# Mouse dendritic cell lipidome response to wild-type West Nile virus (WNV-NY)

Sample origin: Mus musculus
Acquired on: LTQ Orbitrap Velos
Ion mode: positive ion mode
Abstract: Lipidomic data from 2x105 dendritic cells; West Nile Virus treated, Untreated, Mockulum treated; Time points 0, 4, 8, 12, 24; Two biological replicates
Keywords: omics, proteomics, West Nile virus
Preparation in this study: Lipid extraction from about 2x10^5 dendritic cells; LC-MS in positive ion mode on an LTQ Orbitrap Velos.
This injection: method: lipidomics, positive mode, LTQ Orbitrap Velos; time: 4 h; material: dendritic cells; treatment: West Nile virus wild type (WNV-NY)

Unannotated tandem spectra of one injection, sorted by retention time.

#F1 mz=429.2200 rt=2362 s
pic 98.9852 / 24
pic 149.0462 / 4
pic 167.0573 / 1
pic 208.9552 / 13
pic 223.2725 / 1
pic 317.0881 / 7
pic 318.9247 / 3
pic 341.0220 / 6
pic 359.0317 / 17
pic 429.2145 / 100

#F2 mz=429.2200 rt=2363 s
pic 209.0001 / 6
pic 277.1779 / 4
pic 309.2707 / 2
pic 317.1529 / 9
pic 318.8344 / 82
pic 319.7315 / 4
pic 341.0057 / 100
pic 342.1060 / 4
pic 411.2051 / 16
pic 412.1345 / 9

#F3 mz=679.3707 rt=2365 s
pic 306.1893 / 18
pic 536.3214 / 22
pic 541.6225 / 17
pic 564.3628 / 19
pic 616.5267 / 38
pic 620.6200 / 24
pic 643.6023 / 34
pic 660.4430 / 40
pic 661.5549 / 79
pic 662.7010 / 100

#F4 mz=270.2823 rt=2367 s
pic 158.1295 / 100
pic 192.2394 / 3
pic 203.2159 / 2
pic 206.1816 / 3
pic 207.1157 / 2
pic 211.1548 / 3
pic 214.2133 / 2
pic 238.2208 / 4
pic 252.2455 / 33
pic 253.2118 / 10

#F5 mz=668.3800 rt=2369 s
pic 280.1205 / 3
pic 335.1788 / 3
pic 336.1834 / 5
pic 337.1868 / 3
pic 510.1935 / 9
pic 511.1968 / 15
pic 566.2560 / 5
pic 567.2589 / 15
pic 622.3192 / 12
pic 623.3233 / 100

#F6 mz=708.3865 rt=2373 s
pic 199.0638 / 2
pic 425.2415 / 4
pic 621.2982 / 100
pic 663.5518 / 15
pic 667.2802 / 17
pic 673.3730 / 3
pic 690.3064 / 6
pic 691.4286 / 4

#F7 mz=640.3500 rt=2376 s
pic 433.4895 / 10
pic 541.9296 / 4
pic 555.3176 / 5
pic 577.4838 / 4
pic 583.2282 / 8
pic 584.3964 / 10
pic 605.4082 / 8
pic 622.5170 / 37
pic 623.4869 / 100
pic 631.6594 / 5

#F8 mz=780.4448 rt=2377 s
pic 495.6926 / 10
pic 506.9743 / 12
pic 509.4163 / 21
pic 521.5217 / 11
pic 537.6335 / 10
pic 652.4750 / 13
pic 695.0936 / 14
pic 721.7732 / 24
pic 736.3867 / 12
pic 762.5320 / 100

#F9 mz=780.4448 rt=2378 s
pic 160.0828 / 14
pic 497.1969 / 14
pic 509.5406 / 31
pic 523.3268 / 15
pic 535.4504 / 22
pic 537.5111 / 15
pic 722.7897 / 14
pic 761.8257 / 31
pic 762.4962 / 100
pic 763.5176 / 23

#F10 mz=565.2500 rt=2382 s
pic 215.1483 / 4
pic 241.1331 / 6
pic 271.1945 / 11
pic 279.0662 / 4
pic 282.3430 / 4
pic 284.3145 / 4
pic 335.1362 / 19
pic 453.0914 / 6
pic 509.1865 / 100
pic 548.3245 / 3

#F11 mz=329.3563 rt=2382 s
pic 96.9967 / 3
pic 98.9852 / 100
pic 116.9693 / 10
pic 174.9939 / 10
pic 176.9908 / 8
pic 195.0380 / 49
pic 268.2658 / 30
pic 268.9510 / 7
pic 281.2569 / 2
pic 284.2921 / 4

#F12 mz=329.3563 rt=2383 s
pic 174.9856 / 11
pic 177.0084 / 4
pic 195.1217 / 5
pic 251.0119 / 46
pic 252.0509 / 9
pic 252.9320 / 100
pic 253.9643 / 5
pic 268.2638 / 24
pic 311.0872 / 35
pic 312.1641 / 8

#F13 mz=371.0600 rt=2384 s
pic 195.1034 / 25
pic 237.1400 / 3
pic 259.1275 / 7
pic 268.9292 / 8
pic 294.9456 / 12
pic 311.0002 / 9
pic 328.9797 / 100
pic 352.2787 / 4
pic 353.0893 / 29
pic 355.0852 / 32

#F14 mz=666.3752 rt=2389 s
pic 215.1452 / 2
pic 223.0541 / 3
pic 271.2082 / 7
pic 279.1170 / 9
pic 335.1803 / 10
pic 433.1585 / 5
pic 453.1269 / 6
pic 509.1900 / 38
pic 565.2534 / 17
pic 621.3160 / 100

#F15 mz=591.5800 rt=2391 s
pic 433.3928 / 15
pic 439.2682 / 23
pic 475.3074 / 17
pic 477.7042 / 17
pic 505.4450 / 16
pic 532.1476 / 18
pic 573.6384 / 100
pic 574.4680 / 95
pic 575.4140 / 19
pic 580.5036 / 18

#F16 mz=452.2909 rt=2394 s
pic 141.0709 / 3
pic 143.0873 / 5
pic 159.0813 / 6
pic 175.0176 / 4
pic 211.0533 / 3
pic 223.0539 / 100
pic 241.0646 / 31
pic 279.1163 / 4
pic 297.1257 / 4
pic 397.0634 / 30

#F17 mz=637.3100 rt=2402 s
pic 133.0874 / 4
pic 295.1110 / 2
pic 337.0271 / 13
pic 393.0905 / 27
pic 469.1227 / 6
pic 525.1854 / 46
pic 581.2490 / 100
pic 637.3116 / 16

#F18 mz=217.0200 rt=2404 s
pic 111.1187 / 15
pic 118.9432 / 11
pic 129.0421 / 20
pic 155.1420 / 23
pic 157.1088 / 27
pic 158.1349 / 17
pic 171.2151 / 11
pic 174.9011 / 13
pic 199.1727 / 100
pic 200.0179 / 23

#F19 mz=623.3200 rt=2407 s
pic 244.9985 / 1
pic 271.2087 / 1
pic 272.2124 / 1
pic 284.2937 / 1
pic 378.1012 / 1
pic 433.1598 / 5
pic 434.1614 / 12
pic 435.1650 / 10
pic 511.1954 / 2
pic 623.3232 / 100

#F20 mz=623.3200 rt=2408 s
pic 271.2642 / 9
pic 336.2682 / 12
pic 417.1963 / 17
pic 433.2975 / 10
pic 434.2647 / 16
pic 435.1927 / 10
pic 510.1977 / 22
pic 511.2091 / 38
pic 566.3409 / 30
pic 567.2664 / 100

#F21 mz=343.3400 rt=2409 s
pic 76.0092 / 15
pic 177.0820 / 14
pic 225.0538 / 17
pic 241.2784 / 13
pic 243.1642 / 100
pic 255.1016 / 13
pic 269.2135 / 15
pic 283.2073 / 18
pic 301.2321 / 20
pic 313.0210 / 22

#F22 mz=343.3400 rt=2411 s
pic 223.0576 / 8
pic 231.2161 / 15
pic 240.2552 / 17
pic 243.1829 / 100
pic 243.9690 / 9
pic 255.1385 / 7
pic 313.1094 / 9
pic 325.1506 / 73
pic 326.3756 / 17
pic 338.3324 / 18

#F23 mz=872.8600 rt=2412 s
pic 573.6074 / 28
pic 589.6013 / 48
pic 590.6187 / 24
pic 601.6315 / 36
pic 694.9362 / 25
pic 788.6094 / 59
pic 810.8707 / 25
pic 828.9408 / 35
pic 832.8632 / 35
pic 855.6287 / 100

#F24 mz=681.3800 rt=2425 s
pic 397.4340 / 26
pic 398.3135 / 39
pic 531.3761 / 16
pic 621.5024 / 100
pic 622.5090 / 31
pic 632.2854 / 17
pic 663.3843 / 69
pic 672.6252 / 42
pic 673.6990 / 19
pic 681.3771 / 76

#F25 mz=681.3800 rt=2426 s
pic 397.2425 / 47
pic 398.2357 / 35
pic 405.0834 / 8
pic 570.3735 / 9
pic 621.5105 / 100
pic 622.4338 / 55
pic 663.2335 / 31
pic 664.3538 / 21
pic 672.2574 / 18
pic 673.1402 / 34

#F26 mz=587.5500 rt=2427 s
pic 281.0517 / 28
pic 427.4709 / 19
pic 440.2860 / 50
pic 446.4627 / 31
pic 454.4248 / 26
pic 487.3971 / 32
pic 503.1723 / 24
pic 543.8518 / 32
pic 569.4276 / 100
pic 570.3548 / 65

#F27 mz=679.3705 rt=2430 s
pic 396.2503 / 28
pic 433.2363 / 13
pic 465.4067 / 14
pic 536.3448 / 12
pic 547.3145 / 14
pic 620.1639 / 11
pic 634.6978 / 12
pic 661.2372 / 26
pic 662.4929 / 100
pic 670.3016 / 24

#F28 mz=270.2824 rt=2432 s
pic 151.1832 / 3
pic 158.1186 / 100
pic 172.2059 / 4
pic 208.8728 / 3
pic 214.1273 / 3
pic 228.1840 / 4
pic 235.1785 / 4
pic 238.1919 / 3
pic 252.2668 / 30
pic 253.2053 / 10

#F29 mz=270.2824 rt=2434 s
pic 158.1845 / 100
pic 158.9538 / 5
pic 211.2454 / 3
pic 212.2513 / 4
pic 214.1109 / 2
pic 238.2328 / 5
pic 242.1752 / 4
pic 252.2384 / 8
pic 253.1850 / 14

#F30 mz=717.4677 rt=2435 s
pic 191.0996 / 6
pic 375.6959 / 5
pic 410.2784 / 4
pic 588.3226 / 4
pic 632.5710 / 3
pic 644.3228 / 20
pic 657.3395 / 4
pic 699.4105 / 18
pic 700.4119 / 100
pic 701.2440 / 7

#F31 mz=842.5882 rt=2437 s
pic 558.1665 / 77
pic 559.3000 / 48
pic 689.4027 / 54
pic 770.5771 / 79
pic 798.5204 / 53
pic 811.2225 / 57
pic 813.4481 / 100
pic 824.6091 / 99
pic 833.2107 / 75
pic 834.0095 / 89

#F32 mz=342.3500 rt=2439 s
pic 95.0865 / 73
pic 131.1227 / 46
pic 169.2158 / 43
pic 195.1731 / 55
pic 286.2831 / 100
pic 324.3322 / 93

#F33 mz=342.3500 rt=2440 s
pic 211.0764 / 21
pic 237.2506 / 12
pic 282.3390 / 66
pic 286.2415 / 20
pic 297.2247 / 27
pic 298.1803 / 20
pic 300.3214 / 36
pic 313.1756 / 15
pic 324.1637 / 100
pic 325.2427 / 93

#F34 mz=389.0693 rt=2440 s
pic 97.9155 / 79
pic 152.1812 / 78
pic 157.1294 / 79
pic 162.9453 / 79
pic 169.9302 / 71
pic 233.9187 / 78
pic 249.9394 / 86
pic 277.1869 / 100
pic 300.3300 / 79

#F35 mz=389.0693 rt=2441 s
pic 149.1317 / 11
pic 263.2172 / 12
pic 269.2249 / 11
pic 277.1499 / 56
pic 304.8766 / 12
pic 315.3036 / 16
pic 329.2063 / 16
pic 353.3358 / 18
pic 371.3084 / 100
pic 372.2584 / 71

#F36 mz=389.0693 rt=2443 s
pic 273.2332 / 21
pic 277.1703 / 35
pic 279.1187 / 10
pic 329.2975 / 12
pic 345.6813 / 17
pic 347.2772 / 12
pic 350.9222 / 15
pic 370.3606 / 13
pic 371.2394 / 100
pic 372.2813 / 76

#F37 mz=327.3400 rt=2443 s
pic 98.9853 / 100
pic 133.0877 / 3
pic 174.9941 / 37
pic 215.0721 / 4
pic 251.0026 / 5

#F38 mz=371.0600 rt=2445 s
pic 116.9691 / 13
pic 159.0164 / 3
pic 161.0321 / 2
pic 192.8994 / 2
pic 195.0380 / 100
pic 268.9524 / 7
pic 310.9997 / 9
pic 329.0104 / 13
pic 353.0474 / 5
pic 371.0579 / 8

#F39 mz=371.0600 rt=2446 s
pic 129.0924 / 4
pic 147.0896 / 3
pic 194.9745 / 21
pic 259.1720 / 12
pic 286.9607 / 4
pic 294.9607 / 15
pic 311.0661 / 8
pic 328.9989 / 100
pic 353.1104 / 36
pic 355.0379 / 49

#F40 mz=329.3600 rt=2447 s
pic 98.9852 / 100
pic 174.9939 / 30
pic 176.9904 / 12
pic 195.0379 / 27
pic 251.0040 / 2
pic 252.9995 / 3
pic 268.2661 / 16
pic 268.9521 / 5
pic 310.9971 / 4

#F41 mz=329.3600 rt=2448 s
pic 175.0034 / 9
pic 177.0361 / 3
pic 187.1366 / 4
pic 250.9633 / 54
pic 251.9964 / 6
pic 253.0029 / 100
pic 254.0266 / 2
pic 268.2804 / 27
pic 311.0701 / 26
pic 312.3000 / 7

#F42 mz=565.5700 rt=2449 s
pic 271.1876 / 8
pic 281.2833 / 10
pic 282.3181 / 18
pic 284.2762 / 12
pic 335.2009 / 14
pic 453.1395 / 7
pic 509.1895 / 100
pic 510.1801 / 12
pic 547.6505 / 13
pic 548.5840 / 12

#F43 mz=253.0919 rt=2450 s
pic 175.0576 / 31
pic 176.9655 / 24
pic 192.9700 / 35
pic 195.0397 / 30
pic 196.8445 / 13
pic 209.0532 / 12
pic 211.1077 / 51
pic 217.2498 / 22
pic 235.1747 / 100
pic 236.1458 / 27

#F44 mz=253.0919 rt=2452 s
pic 59.0643 / 17
pic 137.1597 / 17
pic 175.0517 / 46
pic 176.9910 / 61
pic 193.0092 / 48
pic 194.9748 / 28
pic 207.1989 / 23
pic 211.0811 / 77
pic 217.2198 / 15
pic 235.1938 / 100

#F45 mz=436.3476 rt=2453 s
pic 282.1152 / 2
pic 321.8865 / 4
pic 323.0161 / 4
pic 324.9259 / 8
pic 373.1830 / 3
pic 391.2185 / 100
pic 392.2373 / 5
pic 418.4449 / 12
pic 419.2875 / 15
pic 428.1858 / 8

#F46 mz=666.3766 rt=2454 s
pic 215.1457 / 2
pic 223.0541 / 3
pic 271.2083 / 7
pic 279.1171 / 8
pic 335.1803 / 10
pic 433.1579 / 4
pic 453.1270 / 7
pic 509.1900 / 37
pic 565.2531 / 16
pic 621.3160 / 100

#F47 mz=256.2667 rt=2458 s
pic 81.0823 / 18
pic 181.0110 / 21
pic 196.1931 / 23
pic 197.0094 / 20
pic 200.1972 / 38
pic 213.2403 / 21
pic 214.1708 / 29
pic 228.2137 / 26
pic 238.2176 / 100
pic 239.2354 / 58

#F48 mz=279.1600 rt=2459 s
pic 123.0639 / 12
pic 149.0267 / 47
pic 167.0113 / 27
pic 205.1698 / 100
pic 209.1996 / 8
pic 223.2476 / 26
pic 224.9166 / 7
pic 244.1830 / 7
pic 251.0553 / 9
pic 261.1916 / 94

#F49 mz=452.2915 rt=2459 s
pic 112.0933 / 4
pic 132.9732 / 5
pic 157.9795 / 5
pic 159.0807 / 5
pic 223.0540 / 100
pic 241.0650 / 29
pic 323.0349 / 5
pic 367.8970 / 6
pic 368.8859 / 11
pic 397.0625 / 33

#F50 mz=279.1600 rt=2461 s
pic 149.1532 / 42
pic 163.1322 / 7
pic 167.0533 / 5
pic 205.0158 / 100
pic 215.1429 / 7
pic 219.2522 / 7
pic 223.1448 / 27
pic 243.2952 / 8
pic 244.2635 / 6
pic 261.3071 / 68

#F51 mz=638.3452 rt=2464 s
pic 133.0869 / 5
pic 337.0247 / 4
pic 393.0890 / 7
pic 394.0937 / 8
pic 525.1846 / 10
pic 526.1885 / 32
pic 526.2863 / 3
pic 581.2466 / 15
pic 582.2516 / 100
pic 603.6008 / 3

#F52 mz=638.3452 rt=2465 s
pic 311.3014 / 3
pic 526.2794 / 4
pic 553.2454 / 2
pic 581.2371 / 18
pic 582.2510 / 100
pic 583.2399 / 9
pic 603.2791 / 2
pic 620.5235 / 11
pic 621.4474 / 46
pic 629.5591 / 6

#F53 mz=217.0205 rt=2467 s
pic 111.1203 / 14
pic 128.9350 / 13
pic 133.1533 / 13
pic 155.1713 / 25
pic 158.0943 / 14
pic 161.1083 / 14
pic 173.1638 / 42
pic 176.0124 / 14
pic 189.2368 / 14
pic 199.0665 / 100

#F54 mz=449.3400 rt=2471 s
pic 99.0282 / 18
pic 365.3058 / 24
pic 389.2027 / 24
pic 405.2842 / 19
pic 429.1472 / 16
pic 430.8580 / 38
pic 431.5014 / 100
pic 432.2761 / 22
pic 439.8759 / 22
pic 449.3434 / 80

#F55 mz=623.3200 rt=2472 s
pic 272.2113 / 7
pic 273.2149 / 4
pic 336.1828 / 4
pic 417.1629 / 4
pic 433.1606 / 5
pic 434.1623 / 12
pic 435.1631 / 11
pic 510.1931 / 4
pic 511.1943 / 7
pic 623.3232 / 100

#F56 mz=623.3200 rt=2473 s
pic 336.2814 / 8
pic 337.2279 / 8
pic 417.1840 / 25
pic 434.2359 / 12
pic 435.1934 / 11
pic 510.3319 / 12
pic 511.2998 / 26
pic 566.3113 / 24
pic 567.3087 / 100
pic 605.4554 / 8

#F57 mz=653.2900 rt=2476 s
pic 329.1115 / 3
pic 541.1778 / 12
pic 597.1909 / 100
pic 598.2526 / 13
pic 636.3616 / 2

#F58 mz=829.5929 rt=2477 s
pic 203.1899 / 29
pic 545.6793 / 25
pic 573.7001 / 100
pic 574.5624 / 63
pic 601.5354 / 36
pic 744.1753 / 26
pic 786.2648 / 30
pic 811.3564 / 29
pic 812.6246 / 67
pic 820.3529 / 30

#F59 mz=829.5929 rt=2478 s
pic 219.1872 / 100
pic 545.5237 / 28
pic 573.5729 / 96
pic 587.4901 / 30
pic 601.7604 / 32
pic 744.3479 / 32
pic 771.4633 / 31
pic 785.6897 / 27
pic 811.2902 / 71
pic 812.1903 / 46

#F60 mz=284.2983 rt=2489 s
pic 111.0690 / 8
pic 158.1875 / 39
pic 165.1938 / 6
pic 170.2184 / 5
pic 178.1094 / 5
pic 186.2080 / 6
pic 214.1279 / 10
pic 222.8471 / 13
pic 266.2709 / 43
pic 267.2390 / 100

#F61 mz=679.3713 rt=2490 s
pic 322.2832 / 19
pic 553.3954 / 21
pic 574.3862 / 19
pic 594.5067 / 38
pic 619.7490 / 17
pic 636.8693 / 25
pic 643.1099 / 20
pic 659.2328 / 24
pic 662.2524 / 100
pic 662.9836 / 25

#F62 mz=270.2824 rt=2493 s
pic 156.0203 / 3
pic 158.1080 / 100
pic 195.1262 / 3
pic 210.0939 / 2
pic 238.2296 / 4
pic 242.2772 / 3
pic 252.2776 / 22
pic 253.1592 / 10

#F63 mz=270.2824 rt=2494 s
pic 71.1003 / 4
pic 158.1057 / 100
pic 159.2026 / 8
pic 224.2421 / 2
pic 226.2166 / 5
pic 235.2728 / 5
pic 252.1432 / 14
pic 253.2554 / 4
pic 254.8348 / 4

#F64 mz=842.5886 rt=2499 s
pic 585.7588 / 26
pic 588.6143 / 24
pic 599.5238 / 26
pic 600.4924 / 14
pic 756.8058 / 19
pic 758.2856 / 24
pic 824.2307 / 52
pic 825.0900 / 19
pic 825.9645 / 14
pic 842.5891 / 100

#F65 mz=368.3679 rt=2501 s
pic 180.9781 / 13
pic 256.1159 / 10
pic 274.2401 / 20
pic 283.8378 / 12
pic 297.2860 / 12
pic 303.1864 / 11
pic 309.1697 / 14
pic 310.3401 / 12
pic 327.1649 / 57
pic 351.4045 / 100

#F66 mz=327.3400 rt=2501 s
pic 98.9852 / 100
pic 133.0872 / 5
pic 174.9938 / 46
pic 215.0727 / 6
pic 251.0021 / 5

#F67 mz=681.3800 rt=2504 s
pic 541.9050 / 36
pic 569.3260 / 34
pic 622.5229 / 65
pic 634.7332 / 33
pic 636.7590 / 57
pic 648.3655 / 30
pic 660.8844 / 31
pic 663.2587 / 100
pic 664.0923 / 31
pic 664.7083 / 34

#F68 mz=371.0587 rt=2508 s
pic 147.0568 / 5
pic 194.9631 / 30
pic 241.2038 / 6
pic 259.1216 / 19
pic 295.0345 / 7
pic 311.0207 / 10
pic 328.9634 / 100
pic 353.2231 / 30
pic 354.1242 / 4
pic 355.1189 / 65

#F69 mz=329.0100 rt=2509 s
pic 98.9852 / 100
pic 174.9938 / 24
pic 176.9906 / 12
pic 195.0379 / 11
pic 253.0007 / 2
pic 268.2658 / 10
pic 311.0003 / 2

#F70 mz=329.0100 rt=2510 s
pic 174.9862 / 14
pic 176.9344 / 10
pic 250.9971 / 55
pic 252.0093 / 2
pic 252.9515 / 100
pic 268.2827 / 11
pic 269.0983 / 4
pic 311.2126 / 7
pic 312.1605 / 2

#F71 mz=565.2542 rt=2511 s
pic 241.2964 / 4
pic 271.1241 / 8
pic 278.9502 / 7
pic 335.0446 / 16
pic 453.1243 / 4
pic 477.4973 / 3
pic 501.4648 / 2
pic 509.1960 / 100
pic 547.2856 / 10
pic 548.2587 / 9

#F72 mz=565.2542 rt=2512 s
pic 215.1792 / 3
pic 271.1588 / 16
pic 279.1359 / 9
pic 309.3397 / 7
pic 335.1465 / 25
pic 453.2869 / 12
pic 509.2281 / 100
pic 521.2990 / 3
pic 547.5095 / 7
pic 548.6282 / 5

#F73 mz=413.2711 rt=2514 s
pic 269.0267 / 9
pic 273.1219 / 9
pic 283.1624 / 9
pic 301.1401 / 100
pic 313.2194 / 11
pic 339.2051 / 8
pic 353.2568 / 12
pic 395.3415 / 43
pic 396.3028 / 17
pic 404.2803 / 10

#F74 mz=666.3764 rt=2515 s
pic 215.1450 / 3
pic 223.0538 / 3
pic 271.2082 / 7
pic 279.1171 / 9
pic 335.1803 / 11
pic 433.1582 / 5
pic 453.1271 / 7
pic 509.1898 / 40
pic 565.2531 / 16
pic 621.3158 / 100

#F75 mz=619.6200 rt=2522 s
pic 265.3100 / 5
pic 310.3776 / 100
pic 393.4639 / 4
pic 521.5651 / 5
pic 559.2444 / 4
pic 561.6221 / 5
pic 574.5056 / 4
pic 601.5687 / 25
pic 602.4797 / 12
pic 604.5464 / 4

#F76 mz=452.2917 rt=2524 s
pic 132.1147 / 4
pic 223.0539 / 100
pic 241.0650 / 38
pic 321.1428 / 5
pic 368.8841 / 8
pic 397.0645 / 53
pic 429.4370 / 6
pic 442.3994 / 6

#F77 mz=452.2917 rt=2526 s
pic 123.0932 / 6
pic 223.0749 / 24
pic 279.1425 / 16
pic 351.4156 / 7
pic 391.2135 / 7
pic 397.1608 / 100
pic 407.3570 / 41
pic 417.4091 / 7
pic 434.2524 / 40
pic 435.3759 / 45

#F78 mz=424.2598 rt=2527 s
pic 217.1928 / 13
pic 270.9410 / 8
pic 293.2269 / 8
pic 335.3742 / 9
pic 343.1285 / 10
pic 361.3781 / 7
pic 364.3652 / 16
pic 379.3628 / 9
pic 406.3377 / 90
pic 407.4002 / 100

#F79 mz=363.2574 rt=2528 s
pic 99.0807 / 34
pic 149.0868 / 21
pic 195.1731 / 46
pic 247.1018 / 100
pic 251.2254 / 11
pic 265.3154 / 12
pic 305.0554 / 8
pic 307.2964 / 14
pic 319.2643 / 11
pic 345.3237 / 38

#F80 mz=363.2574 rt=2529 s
pic 99.1344 / 41
pic 133.1045 / 9
pic 149.1339 / 18
pic 177.1096 / 8
pic 195.0168 / 22
pic 247.0758 / 100
pic 257.2117 / 8
pic 265.1022 / 23
pic 335.2413 / 10
pic 345.3013 / 35

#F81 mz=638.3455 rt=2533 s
pic 333.8180 / 2
pic 337.0251 / 5
pic 393.0898 / 9
pic 394.0941 / 7
pic 419.4041 / 2
pic 525.1859 / 7
pic 526.1877 / 27
pic 581.2484 / 14
pic 582.2514 / 100

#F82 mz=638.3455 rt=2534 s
pic 525.1638 / 2
pic 526.1973 / 6
pic 581.3386 / 19
pic 582.2420 / 100
pic 583.2512 / 6
pic 593.6913 / 3
pic 603.2993 / 2
pic 620.2811 / 7
pic 621.3305 / 36
pic 629.4960 / 4

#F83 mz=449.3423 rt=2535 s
pic 123.0865 / 19
pic 179.1267 / 36
pic 290.9875 / 21
pic 377.3017 / 19
pic 387.2187 / 23
pic 389.3321 / 23
pic 393.1493 / 36
pic 421.4283 / 26
pic 431.3953 / 100
pic 432.3526 / 25

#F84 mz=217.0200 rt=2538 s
pic 129.1573 / 23
pic 155.0061 / 10
pic 157.0345 / 39
pic 158.0110 / 9
pic 161.1045 / 8
pic 170.9720 / 12
pic 173.0317 / 50
pic 175.9395 / 15
pic 189.1801 / 19
pic 199.0404 / 100

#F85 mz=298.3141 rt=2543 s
pic 167.0522 / 14
pic 183.0945 / 11
pic 184.1490 / 15
pic 238.2912 / 21
pic 241.1925 / 16
pic 242.2839 / 11
pic 253.1191 / 11
pic 263.3280 / 22
pic 280.1072 / 53
pic 281.2100 / 100

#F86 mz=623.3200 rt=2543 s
pic 117.0109 / 5
pic 272.2129 / 6
pic 273.2156 / 5
pic 336.1846 / 4
pic 417.1624 / 4
pic 433.1577 / 4
pic 434.1614 / 11
pic 435.1641 / 9
pic 511.1981 / 7
pic 623.3232 / 100

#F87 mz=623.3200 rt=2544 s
pic 336.2561 / 10
pic 337.2349 / 8
pic 417.1270 / 28
pic 434.2222 / 9
pic 435.1973 / 6
pic 510.2471 / 16
pic 511.2746 / 30
pic 566.2607 / 21
pic 567.2793 / 100
pic 605.3734 / 9

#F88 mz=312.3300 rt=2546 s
pic 186.1725 / 5
pic 200.1479 / 19
pic 253.2176 / 6
pic 254.0549 / 5
pic 258.2868 / 5
pic 271.1730 / 7
pic 277.2341 / 31
pic 285.1099 / 5
pic 294.2955 / 17
pic 295.3211 / 100

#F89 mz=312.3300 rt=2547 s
pic 150.1992 / 5
pic 180.1195 / 6
pic 181.0705 / 6
pic 192.9541 / 6
pic 214.2101 / 7
pic 256.1973 / 11
pic 258.2854 / 9
pic 277.3019 / 45
pic 294.2885 / 14
pic 295.3542 / 100

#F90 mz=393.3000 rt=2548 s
pic 148.9951 / 44
pic 149.9971 / 59
pic 151.0932 / 34
pic 154.9362 / 33
pic 169.1511 / 19
pic 263.1872 / 24
pic 280.1304 / 50
pic 281.1807 / 100
pic 333.1121 / 25
pic 375.3658 / 58

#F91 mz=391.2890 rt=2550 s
pic 85.1131 / 4
pic 113.0945 / 28
pic 141.1641 / 3
pic 148.9990 / 100
pic 167.0567 / 23
pic 233.0825 / 6
pic 261.0469 / 19
pic 279.1345 / 86
pic 289.1700 / 4

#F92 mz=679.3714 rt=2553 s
pic 395.2771 / 37
pic 453.3964 / 29
pic 514.9562 / 16
pic 603.4261 / 17
pic 621.6401 / 22
pic 636.0151 / 22
pic 658.1012 / 23
pic 661.0023 / 31
pic 662.4211 / 100
pic 676.1741 / 19

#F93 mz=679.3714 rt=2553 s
pic 353.1335 / 12
pic 413.3470 / 10
pic 509.5125 / 13
pic 545.4219 / 12
pic 594.4762 / 11
pic 633.5481 / 21
pic 635.1428 / 25
pic 661.1334 / 33
pic 661.9728 / 22
pic 662.6849 / 100

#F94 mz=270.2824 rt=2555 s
pic 156.1619 / 6
pic 158.1451 / 100
pic 159.2039 / 6
pic 172.2082 / 3
pic 209.2158 / 5
pic 211.2500 / 3
pic 214.1941 / 2
pic 215.1992 / 2
pic 252.2212 / 18
pic 253.2964 / 4

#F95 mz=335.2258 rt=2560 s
pic 195.0948 / 34
pic 197.1909 / 16
pic 205.0315 / 22
pic 223.1173 / 26
pic 233.1365 / 28
pic 243.2276 / 17
pic 279.1314 / 47
pic 289.2126 / 17
pic 317.3049 / 100
pic 318.3824 / 17

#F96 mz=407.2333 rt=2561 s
pic 111.1203 / 8
pic 137.0135 / 2
pic 165.0457 / 3
pic 182.9180 / 14
pic 248.9956 / 3
pic 277.0848 / 20
pic 295.0858 / 100
pic 389.3106 / 5

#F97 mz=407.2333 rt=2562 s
pic 111.0709 / 8
pic 136.9378 / 2
pic 164.9670 / 2
pic 182.8761 / 14
pic 249.0337 / 4
pic 276.9811 / 19
pic 295.0164 / 100
pic 295.7914 / 2
pic 389.3605 / 3

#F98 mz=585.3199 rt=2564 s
pic 195.1985 / 10
pic 499.9834 / 12
pic 525.3450 / 20
pic 527.1870 / 11
pic 541.2641 / 11
pic 567.2756 / 38
pic 568.3945 / 69
pic 576.0534 / 23
pic 577.1215 / 24
pic 585.3119 / 100

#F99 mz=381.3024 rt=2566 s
pic 269.0338 / 6
pic 321.3351 / 15
pic 323.1435 / 6
pic 327.3918 / 6
pic 335.3045 / 6
pic 336.3854 / 7
pic 345.1538 / 10
pic 349.2931 / 6
pic 363.3279 / 100
pic 364.2732 / 25

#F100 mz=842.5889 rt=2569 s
pic 571.5013 / 61
pic 573.5232 / 74
pic 586.4600 / 43
pic 587.6779 / 37
pic 758.5170 / 100
pic 764.7228 / 35
pic 824.1823 / 61
pic 825.2468 / 37
pic 825.9255 / 50
pic 833.2023 / 42

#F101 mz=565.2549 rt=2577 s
pic 241.2817 / 4
pic 271.2602 / 6
pic 279.2248 / 6
pic 281.3250 / 3
pic 309.3496 / 4
pic 335.1840 / 20
pic 453.2590 / 7
pic 509.1925 / 100
pic 547.5142 / 8
pic 548.3641 / 7

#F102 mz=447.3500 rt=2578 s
pic 149.0768 / 8
pic 275.1582 / 9
pic 289.0501 / 100
pic 307.2527 / 40
pic 335.2572 / 40
pic 343.0533 / 6
pic 401.3767 / 12
pic 429.3770 / 32
pic 430.3248 / 10
pic 431.1482 / 39

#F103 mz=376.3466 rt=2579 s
pic 101.9749 / 35
pic 106.9231 / 41
pic 109.8813 / 42
pic 134.8612 / 37
pic 150.1363 / 37
pic 264.0539 / 43
pic 300.7714 / 36
pic 320.1203 / 44
pic 321.0302 / 100
pic 352.2587 / 37

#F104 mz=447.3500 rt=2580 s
pic 141.1094 / 86
pic 149.0880 / 9
pic 289.1897 / 100
pic 307.2216 / 43
pic 335.1517 / 35
pic 359.4376 / 8
pic 418.3191 / 10
pic 429.4939 / 40
pic 431.0010 / 65
pic 438.4521 / 13

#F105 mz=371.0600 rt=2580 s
pic 116.9692 / 14
pic 118.9853 / 2
pic 159.0167 / 3
pic 195.0382 / 100
pic 268.9528 / 7
pic 311.0002 / 9
pic 329.0108 / 13
pic 353.0476 / 4
pic 355.0739 / 2
pic 371.0577 / 7

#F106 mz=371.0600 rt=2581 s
pic 147.0674 / 11
pic 195.0620 / 21
pic 241.1737 / 16
pic 259.1255 / 29
pic 295.0606 / 11
pic 298.2379 / 11
pic 311.1220 / 11
pic 328.9701 / 100
pic 353.1741 / 29
pic 355.0489 / 61

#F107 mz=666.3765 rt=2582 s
pic 215.1455 / 2
pic 223.0540 / 3
pic 271.2085 / 7
pic 279.1172 / 9
pic 335.1804 / 10
pic 433.1571 / 4
pic 453.1268 / 7
pic 509.1898 / 38
pic 565.2534 / 16
pic 621.3160 / 100

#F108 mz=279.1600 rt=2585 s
pic 128.0739 / 14
pic 149.0244 / 100
pic 223.0541 / 64
pic 251.7411 / 17
pic 256.2632 / 18
pic 260.8284 / 16
pic 262.2256 / 20
pic 272.7620 / 16

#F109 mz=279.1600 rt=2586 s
pic 149.1015 / 56
pic 167.0327 / 100
pic 191.0664 / 6
pic 205.0501 / 53
pic 223.0894 / 22
pic 235.2766 / 4
pic 243.2056 / 8
pic 251.1293 / 6
pic 261.2007 / 39
pic 262.2259 / 5

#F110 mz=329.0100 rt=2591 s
pic 98.9852 / 100
pic 174.9938 / 28
pic 176.9909 / 12
pic 195.0378 / 9
pic 251.0038 / 2
pic 252.9997 / 5
pic 268.2660 / 8

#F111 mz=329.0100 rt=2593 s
pic 175.0198 / 14
pic 177.0899 / 4
pic 251.0012 / 53
pic 253.0020 / 100
pic 255.2167 / 3
pic 268.3217 / 7
pic 311.1804 / 4

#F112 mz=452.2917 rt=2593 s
pic 132.1663 / 5
pic 223.0543 / 100
pic 241.0646 / 26
pic 246.1868 / 7
pic 279.1164 / 6
pic 335.0050 / 5
pic 387.0760 / 6
pic 397.0633 / 54
pic 421.2641 / 6
pic 429.8891 / 5

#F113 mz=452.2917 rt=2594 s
pic 223.0743 / 29
pic 297.1639 / 9
pic 389.3855 / 10
pic 397.1720 / 100
pic 398.2242 / 16
pic 407.3066 / 35
pic 411.0094 / 10
pic 434.4213 / 44
pic 435.4741 / 48
pic 443.5092 / 16

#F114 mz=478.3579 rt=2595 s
pic 240.0968 / 17
pic 301.2739 / 17
pic 337.2251 / 25
pic 391.3661 / 21
pic 405.1773 / 32
pic 407.2941 / 19
pic 433.3791 / 53
pic 436.7873 / 22
pic 460.1101 / 54
pic 461.3336 / 100

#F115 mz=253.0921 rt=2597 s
pic 151.0872 / 13
pic 175.0945 / 45
pic 177.0717 / 24
pic 193.0161 / 87
pic 195.1217 / 33
pic 197.0393 / 11
pic 207.1353 / 15
pic 210.9747 / 50
pic 217.2642 / 25
pic 235.1763 / 100

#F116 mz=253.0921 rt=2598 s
pic 155.2035 / 16
pic 175.0542 / 42
pic 176.9745 / 36
pic 193.0237 / 79
pic 195.0786 / 50
pic 197.1823 / 16
pic 211.0795 / 52
pic 217.2339 / 29
pic 221.2263 / 16
pic 235.2812 / 100

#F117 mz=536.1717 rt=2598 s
pic 149.0463 / 55
pic 167.0569 / 22
pic 221.0865 / 7
pic 223.0663 / 7
pic 225.0446 / 6
pic 281.0542 / 40
pic 299.0648 / 100
pic 344.9798 / 21
pic 359.0308 / 18
pic 415.0412 / 46

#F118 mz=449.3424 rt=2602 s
pic 179.0469 / 13
pic 291.1592 / 14
pic 305.8107 / 13
pic 361.2515 / 23
pic 389.2468 / 21
pic 405.1906 / 17
pic 413.3752 / 14
pic 431.2928 / 100
pic 432.3200 / 18
pic 440.7590 / 25
